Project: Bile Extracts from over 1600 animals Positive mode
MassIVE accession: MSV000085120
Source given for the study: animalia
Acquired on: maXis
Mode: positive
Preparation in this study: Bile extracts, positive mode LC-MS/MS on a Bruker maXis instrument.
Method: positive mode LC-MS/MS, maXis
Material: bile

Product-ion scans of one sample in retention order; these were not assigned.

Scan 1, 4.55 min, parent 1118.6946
1115.6886 ; intensité 39
559.3481 ; intensité 40
558.3444 ; intensité 118
542.3359 ; intensité 30
541.3372 ; intensité 102
540.3339 ; intensité 281
524.3245 ; intensité 76
523.3267 ; intensité 254
522.3236 ; intensité 723
506.3145 ; intensité 103
505.3170 ; intensité 344
504.3136 ; intensité 999
379.2989 ; intensité 37

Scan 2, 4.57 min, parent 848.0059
582.3257 ; intensité 92
581.3321 ; intensité 337
580.3275 ; intensité 999
563.3270 ; intensité 70
562.3143 ; intensité 214
558.3449 ; intensité 60
544.3039 ; intensité 96
541.3398 ; intensité 60
540.3333 ; intensité 151
526.2949 ; intensité 57
524.3237 ; intensité 59
523.3279 ; intensité 170
522.3229 ; intensité 520
506.3175 ; intensité 73
505.3163 ; intensité 271
504.3137 ; intensité 819
379.2975 ; intensité 44

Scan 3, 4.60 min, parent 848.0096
582.3307 ; intensité 93
581.3303 ; intensité 323
580.3279 ; intensité 999
563.3163 ; intensité 65
562.3172 ; intensité 202
558.3450 ; intensité 77
544.3073 ; intensité 88
541.3419 ; intensité 63
540.3367 ; intensité 189
526.2950 ; intensité 66
524.3295 ; intensité 54
523.3273 ; intensité 135
522.3235 ; intensité 520
506.3154 ; intensité 77
505.3180 ; intensité 291
504.3127 ; intensité 860
379.2979 ; intensité 36

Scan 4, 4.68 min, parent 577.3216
577.3162 ; intensité 52
563.3249 ; intensité 50
562.3147 ; intensité 371
560.2667 ; intensité 47
545.3081 ; intensité 57
544.3080 ; intensité 377
527.2994 ; intensité 135
526.2969 ; intensité 875
523.3239 ; intensité 60
522.3236 ; intensité 158
506.3146 ; intensité 122
505.3156 ; intensité 352
504.3123 ; intensité 999
380.3069 ; intensité 52
379.2976 ; intensité 183
253.1929 ; intensité 32
250.1141 ; intensité 67
241.1960 ; intensité 50
227.1836 ; intensité 33
213.1621 ; intensité 36
184.0773 ; intensité 31
148.0050 ; intensité 538
126.0218 ; intensité 45

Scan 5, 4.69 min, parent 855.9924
602.3078 ; intensité 57
597.3004 ; intensité 83
596.2945 ; intensité 303
582.3345 ; intensité 65
581.3299 ; intensité 197
580.3297 ; intensité 531
578.2822 ; intensité 52
563.3114 ; intensité 39
562.3220 ; intensité 117
558.3522 ; intensité 34
545.3154 ; intensité 32
544.3062 ; intensité 62
544.2733 ; intensité 48
542.2675 ; intensité 37
541.3439 ; intensité 57
540.3356 ; intensité 160
526.3008 ; intensité 37
524.3240 ; intensité 67
523.3268 ; intensité 188
523.2501 ; intensité 31
522.3224 ; intensité 607
507.3237 ; intensité 31
506.3190 ; intensité 107
505.3156 ; intensité 453
505.2489 ; intensité 55
504.3143 ; intensité 999
379.2993 ; intensité 77
184.0725 ; intensité 35

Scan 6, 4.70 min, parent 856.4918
602.3218 ; intensité 58
597.2971 ; intensité 87
596.2961 ; intensité 214
582.3315 ; intensité 61
581.3268 ; intensité 196
580.3318 ; intensité 528
580.2327 ; intensité 41
578.2701 ; intensité 35
563.3188 ; intensité 42
562.3124 ; intensité 130
558.3527 ; intensité 36
558.3042 ; intensité 30
545.3052 ; intensité 33
544.3078 ; intensité 85
542.2597 ; intensité 79
541.3273 ; intensité 37
540.3263 ; intensité 105
526.2981 ; intensité 39
526.2763 ; intensité 42
524.3206 ; intensité 73
523.3215 ; intensité 149
522.3251 ; intensité 510
506.3145 ; intensité 72
505.3156 ; intensité 314
505.2458 ; intensité 35
504.3130 ; intensité 999
379.2986 ; intensité 60

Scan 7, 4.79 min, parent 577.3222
563.3253 ; intensité 66
562.3154 ; intensité 369
560.2766 ; intensité 45
545.3082 ; intensité 65
544.3082 ; intensité 534
542.2684 ; intensité 46
527.2980 ; intensité 105
526.2958 ; intensité 999
523.3276 ; intensité 73
522.3231 ; intensité 183
506.3173 ; intensité 105
505.3165 ; intensité 318
504.3128 ; intensité 906
504.2122 ; intensité 45
380.2982 ; intensité 42
379.2986 ; intensité 203
253.1947 ; intensité 35
250.1107 ; intensité 57
241.1962 ; intensité 34
227.1781 ; intensité 33
148.0049 ; intensité 560
126.0208 ; intensité 34

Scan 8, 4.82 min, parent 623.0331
623.0316 ; intensité 999
559.0234 ; intensité 38
558.0179 ; intensité 326
541.0091 ; intensité 130
540.0057 ; intensité 971
478.9864 ; intensité 52
477.9879 ; intensité 353
475.9945 ; intensité 206
457.9819 ; intensité 65
455.9891 ; intensité 174
415.9710 ; intensité 149
413.9771 ; intensité 150
411.9832 ; intensité 35
395.9685 ; intensité 39
393.9709 ; intensité 240
373.9661 ; intensité 43
353.9559 ; intensité 54
351.9601 ; intensité 81
331.9544 ; intensité 95
329.9552 ; intensité 36
311.9496 ; intensité 38
290.9299 ; intensité 36
289.9409 ; intensité 58
287.9457 ; intensité 41
269.9398 ; intensité 43

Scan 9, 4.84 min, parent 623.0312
623.0331 ; intensité 969
559.0236 ; intensité 46
558.0179 ; intensité 330
541.0073 ; intensité 115
540.0057 ; intensité 999
478.9780 ; intensité 46
477.9916 ; intensité 425
475.9953 ; intensité 233
457.9850 ; intensité 65
455.9871 ; intensité 189
415.9733 ; intensité 136
413.9773 ; intensité 165
395.9689 ; intensité 47
393.9724 ; intensité 253
373.9640 ; intensité 44
353.9565 ; intensité 47
352.9478 ; intensité 41
351.9593 ; intensité 78
333.9499 ; intensité 40
331.9549 ; intensité 125
309.9500 ; intensité 42
291.9373 ; intensité 42
290.9282 ; intensité 39
289.9415 ; intensité 57
269.9408 ; intensité 39

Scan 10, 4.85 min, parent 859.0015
602.2982 ; intensité 51
598.2985 ; intensité 33
597.3036 ; intensité 52
596.2921 ; intensité 113
583.3362 ; intensité 37
582.3229 ; intensité 87
581.3290 ; intensité 282
580.3271 ; intensité 999
578.2791 ; intensité 33
563.3175 ; intensité 74
562.3147 ; intensité 205
544.3055 ; intensité 145
542.2614 ; intensité 77
540.3347 ; intensité 112
526.2950 ; intensité 68
524.3241 ; intensité 63
523.3265 ; intensité 135
522.3215 ; intensité 362
506.3181 ; intensité 86
505.3169 ; intensité 229
504.3137 ; intensité 699
379.2978 ; intensité 59

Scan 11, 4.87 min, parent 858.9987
603.3138 ; intensité 35
602.3103 ; intensité 72
597.2994 ; intensité 56
596.2996 ; intensité 114
582.3311 ; intensité 115
581.3317 ; intensité 292
580.3256 ; intensité 999
578.2766 ; intensité 30
563.3222 ; intensité 89
562.3171 ; intensité 248
545.2969 ; intensité 32
544.3046 ; intensité 98
542.2625 ; intensité 38
540.3368 ; intensité 80
526.2943 ; intensité 63
524.3300 ; intensité 33
523.3282 ; intensité 174
522.3256 ; intensité 321
506.3166 ; intensité 77
505.3191 ; intensité 252
504.3144 ; intensité 674
379.2959 ; intensité 48

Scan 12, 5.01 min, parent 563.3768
563.3721 ; intensité 999
561.3411 ; intensité 36
560.3367 ; intensité 24
545.3136 ; intensité 87
544.3022 ; intensité 162
508.3171 ; intensité 27
507.3080 ; intensité 51
506.3118 ; intensité 167
505.3104 ; intensité 31
503.2685 ; intensité 28
502.2514 ; intensité 41
501.2573 ; intensité 23
438.3031 ; intensité 23
437.3137 ; intensité 64
436.3248 ; intensité 68
419.2934 ; intensité 35
418.3073 ; intensité 59
381.3065 ; intensité 35
380.2961 ; intensité 42
379.2967 ; intensité 65
377.2657 ; intensité 27
253.1945 ; intensité 42
227.1776 ; intensité 30
202.1752 ; intensité 22
185.1366 ; intensité 44
184.0729 ; intensité 160
157.0991 ; intensité 26
150.0004 ; intensité 25
149.0045 ; intensité 27
148.0046 ; intensité 678
146.9799 ; intensité 24
145.1025 ; intensité 63
143.0914 ; intensité 22
133.1025 ; intensité 43
119.0840 ; intensité 31
104.1075 ; intensité 85

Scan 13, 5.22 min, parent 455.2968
455.2970 ; intensité 999
453.2820 ; intensité 508
422.2617 ; intensité 16
421.2204 ; intensité 22
355.2057 ; intensité 19
354.1877 ; intensité 34
353.1940 ; intensité 100
352.1985 ; intensité 17
351.2552 ; intensité 31
347.1857 ; intensité 21
324.1462 ; intensité 15
269.1368 ; intensité 123
255.1489 ; intensité 28
241.2003 ; intensité 17
239.1212 ; intensité 38
207.1410 ; intensité 21
199.1282 ; intensité 17
184.0739 ; intensité 59
157.1045 ; intensité 23

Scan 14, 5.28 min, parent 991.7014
524.3376 ; intensité 73
508.3292 ; intensité 91
507.3323 ; intensité 329
506.3282 ; intensité 999
504.3145 ; intensité 33
415.3377 ; intensité 30
414.3351 ; intensité 99
397.3270 ; intensité 32
396.3250 ; intensité 107

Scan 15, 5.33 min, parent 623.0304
623.0312 ; intensité 999
621.4195 ; intensité 67
559.0179 ; intensité 44
558.0149 ; intensité 319
541.0081 ; intensité 110
540.0064 ; intensité 994
478.9883 ; intensité 41
477.9886 ; intensité 378
475.9933 ; intensité 217
457.9794 ; intensité 58
455.9881 ; intensité 217
415.9731 ; intensité 136
413.9782 ; intensité 151
393.9708 ; intensité 211
373.9691 ; intensité 41
353.9532 ; intensité 49
352.9438 ; intensité 39
351.9596 ; intensité 98
333.9543 ; intensité 44
331.9525 ; intensité 113
329.9641 ; intensité 38
309.9529 ; intensité 38
291.9388 ; intensité 43
290.9268 ; intensité 41
289.9441 ; intensité 74
269.9413 ; intensité 37
267.9391 ; intensité 37

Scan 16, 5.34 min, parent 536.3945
520.3538 ; intensité 44
504.3103 ; intensité 75
483.3641 ; intensité 80
482.3590 ; intensité 299
459.3379 ; intensité 99
397.3140 ; intensité 47
380.3047 ; intensité 65
379.2973 ; intensité 200
361.2933 ; intensité 45
269.1922 ; intensité 46
255.2130 ; intensité 92
253.1976 ; intensité 121
241.1940 ; intensité 81
231.1809 ; intensité 48
228.1661 ; intensité 57
227.1803 ; intensité 88
215.1803 ; intensité 60
213.1667 ; intensité 95
211.1499 ; intensité 41
203.1540 ; intensité 40
201.1674 ; intensité 73
199.1500 ; intensité 82
187.1474 ; intensité 62
185.1320 ; intensité 81
184.0742 ; intensité 999
173.1351 ; intensité 48
171.1181 ; intensité 43
161.1371 ; intensité 57
159.1160 ; intensité 53
147.1175 ; intensité 48
145.1004 ; intensité 53
126.0221 ; intensité 92
123.1201 ; intensité 40
109.0974 ; intensité 58
104.1062 ; intensité 125
104.0727 ; intensité 91

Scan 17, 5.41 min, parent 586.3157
586.3149 ; intensité 999
584.4370 ; intensité 21
584.3040 ; intensité 82
584.2173 ; intensité 28
583.3777 ; intensité 17
583.2997 ; intensité 33
581.2866 ; intensité 16
580.2916 ; intensité 34
570.3058 ; intensité 16
569.3054 ; intensité 21
568.2972 ; intensité 60
568.2020 ; intensité 18
566.3193 ; intensité 19
566.1526 ; intensité 17
558.0273 ; intensité 30
557.9933 ; intensité 26
552.2972 ; intensité 17
551.3057 ; intensité 23
530.2974 ; intensité 17
364.2128 ; intensité 17
331.1249 ; intensité 19
307.2231 ; intensité 30
256.1522 ; intensité 18
253.0746 ; intensité 18
250.1141 ; intensité 18
219.1223 ; intensité 18
185.0832 ; intensité 19
184.0754 ; intensité 59
173.1285 ; intensité 17
148.0018 ; intensité 16
129.0710 ; intensité 19
126.0350 ; intensité 18
126.0183 ; intensité 17
123.0827 ; intensité 19
109.1058 ; intensité 35
107.0927 ; intensité 18

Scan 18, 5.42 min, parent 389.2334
387.2703 ; intensité 322
327.0795 ; intensité 111
277.2224 ; intensité 32
261.2316 ; intensité 31
251.0457 ; intensité 37
245.2248 ; intensité 45
233.0376 ; intensité 47
199.1519 ; intensité 31
199.1126 ; intensité 83
199.0806 ; intensité 32
188.1178 ; intensité 123
187.1142 ; intensité 999
171.1210 ; intensité 36
161.1347 ; intensité 31
161.0947 ; intensité 31
159.1189 ; intensité 37
155.1484 ; intensité 35
153.0637 ; intensité 30
149.0247 ; intensité 68
137.0945 ; intensité 32
133.1044 ; intensité 41
131.0883 ; intensité 49
123.1235 ; intensité 35
107.0910 ; intensité 41
105.0717 ; intensité 36
95.0641 ; intensité 31

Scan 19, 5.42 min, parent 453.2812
453.2810 ; intensité 999
451.2675 ; intensité 151
451.2266 ; intensité 92
396.3170 ; intensité 156
379.3046 ; intensité 84
353.1887 ; intensité 79
339.1793 ; intensité 166
313.1633 ; intensité 74
277.1665 ; intensité 76
267.1577 ; intensité 203
253.1443 ; intensité 129
233.1257 ; intensité 85
211.1565 ; intensité 68
201.1626 ; intensité 102
197.1378 ; intensité 74
187.1452 ; intensité 99
186.1431 ; intensité 91
184.0727 ; intensité 144
177.0885 ; intensité 86
175.1124 ; intensité 102
173.1355 ; intensité 107
173.1109 ; intensité 76
171.1183 ; intensité 69
163.1479 ; intensité 83
161.1346 ; intensité 86
159.1197 ; intensité 69
157.1002 ; intensité 73
155.1453 ; intensité 103
153.0863 ; intensité 106
147.1155 ; intensité 127
119.0904 ; intensité 111
109.1059 ; intensité 73
109.0838 ; intensité 94
107.0879 ; intensité 80
95.0894 ; intensité 75
95.0708 ; intensité 77

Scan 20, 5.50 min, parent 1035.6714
587.3271 ; intensité 38
586.3123 ; intensité 91
586.2712 ; intensité 38
580.3026 ; intensité 31
566.3207 ; intensité 32
564.3401 ; intensité 52
524.3474 ; intensité 31
507.3235 ; intensité 47
506.3280 ; intensité 202
496.3105 ; intensité 30
495.3186 ; intensité 124
494.3237 ; intensité 508
476.3055 ; intensité 39
186.0744 ; intensité 35
185.0804 ; intensité 67
184.0742 ; intensité 999

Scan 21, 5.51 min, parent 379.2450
379.2476 ; intensité 999
377.2003 ; intensité 100
330.1896 ; intensité 58
321.2102 ; intensité 55
306.1693 ; intensité 56
301.1673 ; intensité 102
292.2075 ; intensité 63
280.1582 ; intensité 103
279.1559 ; intensité 232
275.1975 ; intensité 56
253.1965 ; intensité 148
249.1010 ; intensité 59
247.0848 ; intensité 56
233.1773 ; intensité 53
204.1065 ; intensité 69
201.1139 ; intensité 72
193.1303 ; intensité 67
192.1355 ; intensité 101
191.1094 ; intensité 58
190.1194 ; intensité 59
177.1671 ; intensité 68
171.1115 ; intensité 78
167.0831 ; intensité 67
164.1566 ; intensité 87
161.1250 ; intensité 62
151.1100 ; intensité 88
149.0990 ; intensité 93
145.1059 ; intensité 76
133.0700 ; intensité 78
129.0805 ; intensité 56
123.0840 ; intensité 70
111.1230 ; intensité 62
110.0683 ; intensité 56
109.1019 ; intensité 76
99.0803 ; intensité 54
97.0521 ; intensité 53

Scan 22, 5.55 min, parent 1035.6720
516.3027 ; intensité 32
496.3253 ; intensité 31
495.3249 ; intensité 274
494.3228 ; intensité 999
476.3121 ; intensité 41
184.0742 ; intensité 181
104.1084 ; intensité 88

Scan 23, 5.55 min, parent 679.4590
679.4592 ; intensité 999
677.7769 ; intensité 6
677.4713 ; intensité 15
677.4210 ; intensité 19
677.3641 ; intensité 10
676.4758 ; intensité 22
676.3998 ; intensité 12
676.3546 ; intensité 8
662.3502 ; intensité 6
661.3484 ; intensité 7
642.4843 ; intensité 6
548.3004 ; intensité 6
504.2996 ; intensité 9
476.3125 ; intensité 14
450.2437 ; intensité 7
447.1646 ; intensité 6
413.3066 ; intensité 7
379.2397 ; intensité 12
379.2128 ; intensité 6
369.2549 ; intensité 15
367.2321 ; intensité 13
365.2445 ; intensité 8
363.2210 ; intensité 8
353.1888 ; intensité 9
351.2444 ; intensité 10
335.2205 ; intensité 6
333.2008 ; intensité 8
281.2296 ; intensité 7
240.0998 ; intensité 6
222.0820 ; intensité 9
201.1594 ; intensité 7
195.1035 ; intensité 8
184.0751 ; intensité 157
157.1062 ; intensité 6
147.9941 ; intensité 8
104.1099 ; intensité 17

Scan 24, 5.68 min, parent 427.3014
427.3001 ; intensité 999
425.2870 ; intensité 572
184.0744 ; intensité 27
147.1210 ; intensité 18

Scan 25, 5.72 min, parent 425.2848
425.2859 ; intensité 999
423.2717 ; intensité 59
423.2381 ; intensité 36
409.2452 ; intensité 8
391.2475 ; intensité 11
355.1742 ; intensité 11
335.1825 ; intensité 8
332.2183 ; intensité 9
326.1977 ; intensité 8
325.1960 ; intensité 25
324.2848 ; intensité 7
319.2281 ; intensité 10
319.2005 ; intensité 8
311.1849 ; intensité 18
304.1646 ; intensité 7
276.1989 ; intensité 9
267.1764 ; intensité 8
239.1015 ; intensité 9
225.0986 ; intensité 7
221.1678 ; intensité 8
218.2029 ; intensité 8
211.1525 ; intensité 8
208.1190 ; intensité 10
197.1294 ; intensité 11
187.1490 ; intensité 12
185.1352 ; intensité 9
185.0786 ; intensité 7
184.0715 ; intensité 20
175.1577 ; intensité 8
175.1110 ; intensité 12
157.0513 ; intensité 8
147.0778 ; intensité 11
135.1228 ; intensité 14
121.1047 ; intensité 10
113.0016 ; intensité 11
97.1045 ; intensité 11

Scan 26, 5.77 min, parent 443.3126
443.3156 ; intensité 999
441.3026 ; intensité 61
441.2115 ; intensité 18
441.1824 ; intensité 16
425.3241 ; intensité 13
409.2494 ; intensité 35
407.2473 ; intensité 25
407.2232 ; intensité 12
359.1900 ; intensité 11
338.2354 ; intensité 19
337.2352 ; intensité 35
337.1803 ; intensité 19
323.1703 ; intensité 12
309.1926 ; intensité 12
257.1795 ; intensité 14
217.1889 ; intensité 14
213.1591 ; intensité 15
211.1570 ; intensité 11
205.1155 ; intensité 13
199.1482 ; intensité 17
185.0808 ; intensité 12
184.0735 ; intensité 79
183.0759 ; intensité 12
173.0894 ; intensité 20
171.1192 ; intensité 12
161.0947 ; intensité 20
157.1040 ; intensité 12
155.0659 ; intensité 12
147.1159 ; intensité 15
143.0906 ; intensité 16
141.0549 ; intensité 12
138.0822 ; intensité 14
135.1191 ; intensité 18
135.0429 ; intensité 12
130.0466 ; intensité 12
105.0719 ; intensité 12

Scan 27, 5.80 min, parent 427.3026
427.2974 ; intensité 999
425.2855 ; intensité 804
409.2941 ; intensité 35
409.2530 ; intensité 40
408.2741 ; intensité 30
331.2074 ; intensité 45
323.2209 ; intensité 65
318.2320 ; intensité 25
298.1706 ; intensité 52
297.1694 ; intensité 302
284.1620 ; intensité 75
283.1510 ; intensité 224
283.1167 ; intensité 36
258.1142 ; intensité 27
257.1566 ; intensité 35
255.1963 ; intensité 26
255.1519 ; intensité 26
253.2028 ; intensité 45
229.1464 ; intensité 29
216.9865 ; intensité 25
216.1283 ; intensité 27
187.1497 ; intensité 39
185.1254 ; intensité 31
184.0755 ; intensité 223
181.0240 ; intensité 35
175.1430 ; intensité 34
175.1187 ; intensité 34
157.0738 ; intensité 27
147.1216 ; intensité 47
145.1022 ; intensité 51
140.0225 ; intensité 27
135.0667 ; intensité 37
109.1021 ; intensité 28
105.0766 ; intensité 27
99.0728 ; intensité 25

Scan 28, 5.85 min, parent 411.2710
411.2710 ; intensité 999
409.2557 ; intensité 95
409.1704 ; intensité 14
379.2438 ; intensité 14
361.2366 ; intensité 32
353.2655 ; intensité 41
351.2633 ; intensité 12
321.2509 ; intensité 14
313.2024 ; intensité 19
307.2273 ; intensité 13
298.1712 ; intensité 15
297.1571 ; intensité 36
267.2197 ; intensité 11
261.1448 ; intensité 12
251.2291 ; intensité 20
217.1552 ; intensité 15
212.1357 ; intensité 12
211.1454 ; intensité 26
211.1262 ; intensité 26
211.0905 ; intensité 20
207.1469 ; intensité 12
205.1214 ; intensité 14
193.1128 ; intensité 12
191.0634 ; intensité 12
187.1530 ; intensité 18
185.0824 ; intensité 15
184.0733 ; intensité 68
177.0911 ; intensité 19
159.1237 ; intensité 12
149.1341 ; intensité 12
147.1176 ; intensité 22
143.0726 ; intensité 12
121.1041 ; intensité 19
104.1092 ; intensité 18
99.0445 ; intensité 35
95.0873 ; intensité 26

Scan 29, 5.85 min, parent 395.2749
395.2761 ; intensité 848
393.2481 ; intensité 188
393.1822 ; intensité 52
377.2324 ; intensité 59
363.2231 ; intensité 46
361.1945 ; intensité 54
347.1949 ; intensité 59
343.1815 ; intensité 75
339.2629 ; intensité 99
339.2441 ; intensité 95
318.2229 ; intensité 77
309.2220 ; intensité 95
291.1957 ; intensité 116
263.2357 ; intensité 87
223.2076 ; intensité 48
201.0838 ; intensité 48
199.1563 ; intensité 58
197.1333 ; intensité 78
189.1584 ; intensité 92
187.1510 ; intensité 48
184.0759 ; intensité 401
183.0611 ; intensité 63
175.1528 ; intensité 53
172.0765 ; intensité 64
165.0820 ; intensité 47
163.1495 ; intensité 53
149.1148 ; intensité 47
147.1190 ; intensité 60
142.1202 ; intensité 48
139.0823 ; intensité 48
135.1165 ; intensité 71
135.0886 ; intensité 50
123.0890 ; intensité 51
104.1076 ; intensité 69
99.0458 ; intensité 999
97.0975 ; intensité 47

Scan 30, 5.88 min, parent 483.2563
483.2572 ; intensité 761
481.3346 ; intensité 132
481.2982 ; intensité 79
481.2622 ; intensité 47
472.3081 ; intensité 50
464.3121 ; intensité 50
372.1428 ; intensité 52
369.1799 ; intensité 130
337.2588 ; intensité 64
316.2217 ; intensité 53
309.2494 ; intensité 60
289.2050 ; intensité 53
281.1230 ; intensité 94
247.2424 ; intensité 50
241.1019 ; intensité 79
240.1016 ; intensité 76
231.1397 ; intensité 50
230.1184 ; intensité 56
225.1104 ; intensité 60
221.1177 ; intensité 68
217.1002 ; intensité 107
213.0626 ; intensité 59
208.1107 ; intensité 54
199.0047 ; intensité 49
193.1207 ; intensité 67
188.1031 ; intensité 91
185.0852 ; intensité 78
184.0757 ; intensité 999
184.0247 ; intensité 57
155.1058 ; intensité 66
125.1029 ; intensité 54
119.0889 ; intensité 48
105.1102 ; intensité 123
104.1081 ; intensité 311
104.0567 ; intensité 52
95.0850 ; intensité 81
